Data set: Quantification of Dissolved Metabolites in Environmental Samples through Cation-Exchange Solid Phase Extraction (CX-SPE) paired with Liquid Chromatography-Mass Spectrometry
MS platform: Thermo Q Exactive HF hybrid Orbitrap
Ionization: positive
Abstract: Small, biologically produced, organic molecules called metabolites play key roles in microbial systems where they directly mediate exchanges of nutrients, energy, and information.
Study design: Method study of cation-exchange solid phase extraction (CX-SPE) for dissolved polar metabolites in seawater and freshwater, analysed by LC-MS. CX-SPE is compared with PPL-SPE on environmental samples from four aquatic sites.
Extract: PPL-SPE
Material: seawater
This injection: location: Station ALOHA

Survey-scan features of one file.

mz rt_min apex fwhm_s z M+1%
265.118 10.00 2.3e4 5 - -
128.071 10.00 2.3e4 22 - -
210.113 10.00 2.1e4 12 - -
141.114 10.00 2.0e4 14 - -
401.248 10.00 1.9e4 13 - -
349.994 10.01 1.1e5 11 - -
294.033 10.01 1.1e5 14 - -
296.045 10.01 5.4e4 15 - -
407.953 10.01 4.8e4 6 - -
182.033 10.01 2.9e4 14 - -
154.094 10.01 2.8e4 6 - -
273.146 10.01 2.5e4 22 - -
138.907 10.01 2.1e4 9 - -
467.909 10.03 2.6e4 6 - -
112.039 10.03 2.0e4 19 - -
154.087 10.03 1.8e4 35 - -
423.183 10.05 1.1e5 40 1 21
561.082 10.05 3.3e4 13 - -
135.048 10.05 3.2e4 11 - -
126.078 10.05 2.6e4 16 - -
619.041 10.05 2.0e4 10 - -
105.074 10.06 6.5e4 53 - -
106.053 10.06 5.7e4 12 - -
107.050 10.06 2.6e4 95 - -
504.125 10.06 2.5e4 15 - -
185.165 10.06 1.8e4 4 - -
180.160 10.06 1.8e4 31 - -
223.063 10.06 1.7e4 9 - -
214.127 10.06 1.7e4 15 - -
230.248 10.08 2.6e4 132 - -
166.086 10.08 1.8e4 19 - -
505.120 10.09 3.5e4 16 - -
563.080 10.09 2.7e4 18 - -
461.139 10.09 2.2e4 16 - -
293.039 10.09 2.2e4 14 - -
313.996 10.09 1.9e4 10 - -
146.118 10.11 5.6e4 72 - -
464.993 10.11 4.6e4 48 - -
182.190 10.11 2.6e4 31 - -
475.705 10.11 1.9e4 12 - -
